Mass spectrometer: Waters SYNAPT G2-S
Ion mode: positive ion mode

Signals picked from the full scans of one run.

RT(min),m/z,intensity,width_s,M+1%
11.99,401.401,2.3e4,95,35
11.99,509.472,2.1e4,231,-
12.01,384.389,2.0e4,80,-
12.01,659.581,1.8e4,175,-
12.01,367.386,1.6e4,53,-
12.03,339.333,2.0e5,203,-
12.03,495.486,2.6e4,203,-
12.03,354.319,1.3e4,200,-
12.04,531.500,9.5e4,118,-
12.04,385.401,1.8e4,71,-
12.06,629.600,2.0e5,204,42
12.06,383.385,6.9e4,71,-
12.10,532.504,3.5e4,126,-
12.12,605.594,4.6e5,127,40
12.12,617.632,1.7e5,200,39
12.12,635.648,9.2e4,126,-
12.12,627.584,4.1e4,134,-
12.12,622.734,1.8e4,76,-
12.14,313.311,1.7e5,189,-
12.14,591.609,1.1e5,214,39
12.14,543.503,7.7e4,85,40
12.14,453.431,1.6e4,151,-
12.14,677.633,1.2e4,133,-
12.14,675.613,1.2e4,148,-
12.16,630.741,7.7e4,71,49
12.16,535.529,3.6e4,203,-
12.16,279.260,1.6e4,148,-
12.16,293.316,1.4e4,100,-
12.16,702.643,1.3e4,8,-
12.16,439.412,1.3e4,230,-
12.18,353.316,5.0e4,206,-
12.18,340.337,4.7e4,203,-
12.18,367.372,2.3e4,87,-
12.18,658.605,1.5e4,4,-
12.19,411.409,6.9e4,216,-
12.19,628.588,1.9e4,140,-
12.21,648.757,1.9e5,74,-
12.21,590.598,7.4e4,191,-
12.23,435.415,2.8e4,87,-
12.23,389.347,2.7e4,109,-
12.23,575.209,1.6e4,4,-
12.23,465.434,1.4e4,223,-
12.23,595.581,1.3e4,176,-
12.26,262.277,2.9e4,74,-
12.26,611.585,2.4e4,65,50
12.28,683.574,1.2e4,23,-
12.30,722.655,1.2e4,5,-
12.31,368.440,3.0e4,68,31
12.31,678.614,1.6e4,9,-
12.33,634.577,1.6e4,4,-
12.33,679.618,1.3e4,17,-
12.35,409.393,7.1e4,88,-
12.35,282.308,2.4e4,98,-
12.35,635.576,1.3e4,70,-
12.35,509.504,1.2e4,185,-
12.36,590.537,2.0e4,6,58
12.36,286.250,1.2e4,116,-
12.39,649.761,8.9e4,75,-
12.39,534.519,5.8e4,187,-
12.39,479.454,3.3e4,152,34
12.39,518.585,3.1e4,54,38
12.39,547.498,2.4e4,194,36
12.39,546.498,2.4e4,5,-
12.39,551.456,1.5e4,6,-
12.39,548.640,1.4e4,60,43
12.41,633.631,1.9e5,182,37
12.41,589.594,1.8e5,192,-
12.41,607.606,1.1e5,133,33
12.41,636.652,3.6e4,122,-
12.41,507.418,2.5e4,7,-
12.41,410.397,2.1e4,84,-
12.41,502.461,1.9e4,6,-
12.41,624.612,1.9e4,142,45
12.43,507.493,1.0e5,185,35
12.43,463.380,2.8e4,7,-
12.43,419.341,2.6e4,5,-
12.43,441.391,1.8e4,5,-
12.43,397.353,1.2e4,11,-
12.46,425.280,7.6e4,4,-
12.50,468.454,3.7e4,185,-
12.53,623.609,4.6e4,147,-
12.56,467.451,1.1e5,189,-
12.62,533.516,1.6e5,189,-
12.66,650.635,4.7e4,174,-
12.73,280.292,2.1e4,74,-
12.75,583.507,1.3e4,135,-
12.78,689.624,1.0e5,9,-
12.82,775.697,1.6e4,128,-
12.82,349.283,1.5e4,98,-
12.83,636.754,4.7e4,39,46
12.83,618.738,2.1e4,63,-
12.83,275.228,1.6e4,111,-
12.87,662.777,2.4e4,41,51
12.87,859.775,1.3e4,35,-
12.93,645.598,2.5e5,149,41
12.93,688.605,5.4e4,57,-
12.93,694.703,1.2e4,92,60
12.95,647.613,1.2e5,229,-
12.95,649.630,1.1e5,175,-
12.95,668.679,1.4e4,163,-
12.96,661.578,7.8e4,60,40
12.98,687.601,1.2e5,60,-
13.02,631.617,5.8e5,115,42
13.02,671.621,3.3e5,58,42
13.02,507.455,3.4e4,47,33
13.02,506.480,1.6e4,169,-
13.02,545.482,1.5e4,184,40
13.03,269.125,2.7e4,5,-
13.07,293.243,4.7e4,124,-
13.07,648.618,4.6e4,230,-
13.07,505.476,4.5e4,193,-
13.12,493.473,1.7e5,194,35
13.12,663.589,1.6e5,37,-
13.12,706.620,1.2e4,41,-
13.14,533.477,3.9e4,27,35
13.14,523.492,2.6e4,127,38
13.14,665.593,2.3e4,36,-
13.14,368.302,2.2e4,127,-
13.14,549.455,1.2e4,29,-
13.15,607.508,2.9e4,37,43
13.15,734.678,1.2e4,64,-
13.17,691.616,1.6e4,57,-
13.17,679.591,1.4e4,35,-
13.17,605.555,1.3e4,144,-
13.20,367.299,8.8e4,134,-
13.20,685.579,4.7e4,34,46
13.20,777.704,1.9e4,11,-
13.22,664.592,6.8e4,38,-
13.22,733.674,2.6e4,72,-
13.22,718.680,1.4e4,171,-
13.22,603.539,1.2e4,33,-
13.22,413.329,1.2e4,5,-
13.23,579.570,1.9e4,192,-
13.23,550.729,1.7e4,6,-
13.23,659.618,1.4e4,197,-
13.23,709.651,1.3e4,23,-
13.23,701.554,1.3e4,27,49
13.25,549.515,4.5e4,134,38
13.25,803.736,1.8e4,112,-
13.25,631.578,1.2e4,142,-
13.28,859.772,1.3e4,24,-
13.30,619.574,5.7e4,34,29
13.30,705.616,2.4e4,49,-
13.30,719.692,2.2e4,165,46
13.30,775.688,1.8e4,17,-
13.32,665.629,8.7e4,184,-
13.32,564.575,4.6e4,146,-
13.32,761.714,3.6e4,193,44
13.32,651.644,2.8e4,206,-
13.32,681.608,1.9e4,176,-
13.32,745.677,1.3e4,121,-
13.34,689.635,7.4e4,40,-
13.34,805.753,1.3e4,126,-
13.34,773.680,1.2e4,86,-
13.35,521.605,4.5e4,106,21
13.35,717.675,3.2e4,166,-
13.35,465.470,2.0e4,220,-
13.35,601.560,1.8e4,152,43
13.35,577.553,1.5e4,213,40
13.35,747.693,1.5e4,138,53
13.35,716.665,1.4e4,173,-
13.35,801.719,1.3e4,132,-
13.37,691.652,1.5e5,191,42
13.37,563.571,1.2e5,144,-
13.37,264.294,6.3e4,109,21
13.37,643.582,5.9e4,91,43
13.37,759.695,4.2e4,45,49
13.37,561.555,2.4e4,181,39
13.37,619.552,2.1e4,43,-
13.37,560.605,1.8e4,27,45
13.37,659.560,1.7e4,81,53
13.37,764.733,1.6e4,75,-
13.37,573.520,1.2e4,96,-
13.39,603.577,1.4e5,93,41
13.39,666.633,3.6e4,184,41
13.40,520.601,1.2e5,108,-
13.40,632.758,7.1e4,38,46
13.40,270.306,1.9e4,4,-
13.40,759.672,1.7e4,37,-
13.40,861.791,1.3e4,10,-
13.40,775.677,1.3e4,23,-
13.42,650.774,2.0e5,36,47
13.42,777.697,2.0e4,54,-
13.44,859.759,1.3e4,17,-
13.48,652.783,2.6e4,48,-
13.77,687.625,1.5e4,19,-
13.89,338.385,3.9e4,7,25
13.94,491.457,6.1e4,212,-
13.94,383.298,2.2e4,107,-
13.96,423.340,1.2e4,108,-
13.98,285.272,1.9e4,198,-
14.00,492.461,2.1e4,212,-
14.04,412.413,1.9e4,220,-
14.04,423.376,1.8e4,80,-
14.06,338.320,1.9e4,215,-
14.06,505.440,1.6e4,183,-
14.07,787.775,1.8e4,89,-
14.09,565.585,3.3e4,93,-
14.09,437.432,2.3e4,59,-
14.09,803.774,1.7e4,167,-
14.09,771.739,1.3e4,168,59
14.09,600.598,1.2e4,199,-
14.11,613.601,1.8e5,60,45
14.11,337.317,8.0e4,210,-
14.11,439.448,3.9e4,217,32
14.12,587.578,3.7e4,195,44
14.12,577.591,1.3e4,76,-
14.14,549.588,3.3e4,94,42
14.14,741.682,2.8e4,168,-
14.14,547.572,2.4e4,97,42
14.14,521.476,2.3e4,201,-
14.14,355.332,2.1e4,216,-
14.14,649.593,1.8e4,30,-
14.14,761.752,1.4e4,163,-
14.14,637.602,1.3e4,89,-
14.14,802.762,1.2e4,170,-
14.16,575.611,6.4e4,67,40
14.16,619.647,5.8e4,166,38
14.16,593.624,3.1e4,179,36
14.16,740.677,3.0e4,64,-
14.16,661.599,1.9e4,76,-
14.16,682.662,1.8e4,58,-
14.16,857.799,1.8e4,46,-
14.16,815.778,1.8e4,61,-
14.16,637.662,1.5e4,72,-
14.16,825.803,1.4e4,92,66
14.16,523.565,1.3e4,63,-
14.16,991.917,1.3e4,13,-
14.16,979.908,1.2e4,62,-
14.18,1003.968,2.6e4,36,-
14.18,785.760,2.3e4,98,-
14.18,861.774,2.2e4,22,-
14.18,605.666,2.1e4,82,49
14.18,1015.928,1.8e4,35,70
14.18,703.599,1.7e4,31,-
14.18,521.549,1.6e4,55,-
14.18,775.679,1.5e4,35,-
14.18,521.440,1.5e4,168,-
14.18,917.839,1.4e4,17,-
14.18,807.783,1.2e4,38,-
14.19,601.634,4.7e4,50,46
14.19,801.758,2.4e4,133,-
14.19,787.738,2.2e4,127,-
14.19,799.779,1.9e4,109,-
14.19,429.156,1.6e4,5,-
14.19,709.646,1.4e4,40,-
14.19,642.648,1.3e4,37,-
14.19,355.118,1.2e4,4,-
14.19,521.510,1.1e4,181,-
14.21,843.779,2.8e4,48,-
14.21,645.576,2.8e4,24,-
14.21,311.295,2.7e4,73,-
14.21,859.762,2.2e4,26,57
14.21,997.919,2.1e4,43,-
14.21,777.693,1.9e4,31,-
14.21,619.553,1.9e4,41,-
14.21,829.759,1.8e4,41,47
14.21,729.717,1.4e4,165,-
14.21,803.715,1.4e4,31,62
14.21,971.898,1.4e4,29,-
14.21,833.736,1.3e4,37,-
14.21,566.590,1.2e4,79,-
14.21,941.919,1.2e4,54,62
14.21,974.917,1.1e4,36,-
14.23,689.618,1.2e5,32,40
14.23,519.496,6.9e4,53,35
14.23,759.682,5.0e4,30,46
14.23,999.936,3.0e4,34,60
14.23,703.694,2.6e4,165,-
14.23,1017.941,2.3e4,29,58
14.23,873.796,2.0e4,31,-
14.23,803.727,2.0e4,26,43
14.23,841.763,1.8e4,59,-
14.23,735.691,1.8e4,34,-
14.23,686.588,1.8e4,29,-
14.23,875.814,1.7e4,32,-
14.23,699.661,1.6e4,109,-
14.23,1013.915,1.5e4,30,59
14.23,977.947,1.5e4,39,-
14.23,899.821,1.4e4,36,-
14.23,467.486,1.3e4,98,-
14.23,683.664,1.3e4,92,-
14.23,701.640,1.2e4,203,-
14.23,733.651,1.2e4,20,-
14.24,673.636,2.1e5,56,42
14.24,1001.954,3.8e4,36,65
14.24,817.756,2.2e4,167,-
14.24,985.955,2.1e4,35,-
14.24,981.924,1.8e4,36,-
14.24,1019.955,1.6e4,23,-
14.24,995.902,1.6e4,44,-
14.24,987.971,1.5e4,33,51
14.24,621.568,1.5e4,32,-
14.24,731.637,1.4e4,23,-
14.24,984.944,1.4e4,42,-
14.24,705.709,1.3e4,171,-
14.24,492.497,1.3e4,45,-
14.24,639.623,1.2e4,99,-
14.27,669.603,8.5e4,92,43
14.27,559.500,2.1e4,25,39
14.27,975.931,2.1e4,42,-
14.27,737.688,2.0e4,33,54
14.27,748.735,1.9e4,49,-
14.27,783.743,1.6e4,176,-
14.27,959.931,1.6e4,38,-
14.27,597.601,1.6e4,100,51
14.27,727.700,1.6e4,112,-
14.27,665.603,1.6e4,18,-
14.27,661.670,1.5e4,54,50
14.27,773.718,1.5e4,180,-
14.27,731.697,1.4e4,92,-
14.27,958.921,1.2e4,38,-
14.29,694.671,1.8e4,50,-
14.29,641.638,1.6e4,49,-
14.29,761.679,1.4e4,40,-
14.29,998.926,1.3e4,37,-
14.29,841.803,1.3e4,55,-
14.29,839.786,1.3e4,61,-
14.31,677.667,3.9e4,42,39
14.31,491.494,3.6e4,44,-
14.31,845.795,2.3e4,85,-
14.31,855.784,2.3e4,41,-
14.31,844.783,2.0e4,50,-
14.31,789.754,1.7e4,170,-
14.31,982.928,1.2e4,39,-
14.32,715.660,2.4e4,192,-
14.32,659.653,2.1e4,138,-
14.32,763.708,1.6e4,23,-
14.32,777.751,1.6e4,82,54
14.32,425.392,1.5e4,182,-
14.32,901.838,1.5e4,33,-
14.32,697.645,1.4e4,177,-
14.34,675.652,1.0e5,238,-
14.34,693.664,3.7e4,200,-
14.34,983.940,2.3e4,38,-
14.34,759.736,1.5e4,171,-
14.36,743.698,6.3e4,42,47
14.36,721.709,4.9e4,40,45
14.36,747.731,3.8e4,118,-
14.36,769.723,2.1e4,53,-
14.36,957.916,2.0e4,39,-
14.36,827.781,1.6e4,49,-
14.36,1004.974,1.4e4,31,-
14.38,615.617,3.1e5,181,41
14.38,545.519,9.4e4,36,37
14.38,573.595,4.6e4,42,43
14.38,701.677,2.7e4,60,47
14.38,745.714,2.4e4,137,-
14.38,973.912,1.9e4,35,-
14.38,805.752,1.5e4,42,-
14.38,517.516,1.3e4,188,-
14.38,601.502,1.2e4,32,-
14.38,883.824,1.2e4,33,-
14.38,695.628,1.2e4,181,-
14.39,463.455,3.1e4,44,36
14.39,665.606,1.6e4,27,-
14.39,986.960,1.2e4,36,-
14.41,653.605,7.7e4,37,45
14.41,585.523,3.7e4,23,40
14.41,691.629,3.3e4,13,-
14.41,705.614,1.9e4,26,47
14.44,503.459,2.2e4,30,-
14.44,477.437,1.2e4,227,-
14.44,467.414,1.2e4,20,-
14.46,655.621,9.1e4,27,45
14.46,657.637,6.0e4,34,41
14.46,676.656,3.9e4,239,-
14.48,689.637,3.8e4,13,58
14.48,687.622,2.4e4,16,-
14.48,757.684,1.2e4,33,-
14.56,124.961,5.0e4,5,-
14.56,139.987,4.6e4,7,-
14.56,100.949,4.0e4,6,-
14.56,141.983,2.1e4,5,-
14.56,126.956,1.8e4,4,-
14.56,691.584,1.4e4,5,-
14.56,165.995,1.4e4,4,-
14.58,599.617,2.3e4,40,47
14.59,766.703,4.9e4,4,62
14.59,773.761,3.8e4,4,-
14.59,799.745,3.7e4,4,-
14.59,869.800,3.2e4,3,-
14.59,770.727,3.0e4,4,-
14.59,825.758,2.7e4,6,-
14.59,972.893,2.2e4,9,-
14.59,833.747,2.1e4,10,-
14.59,762.759,2.0e4,4,-
14.59,788.742,1.8e4,52,-
14.59,923.901,1.8e4,3,-
14.59,811.783,1.6e4,4,-
14.59,319.233,1.5e4,4,-
14.66,891.416,2.8e4,8,-
14.66,1000.720,2.0e4,6,152
14.66,792.361,1.9e4,6,-
14.66,891.160,1.3e4,9,-
14.68,780.961,2.3e4,7,-
14.70,759.699,2.3e4,5,-
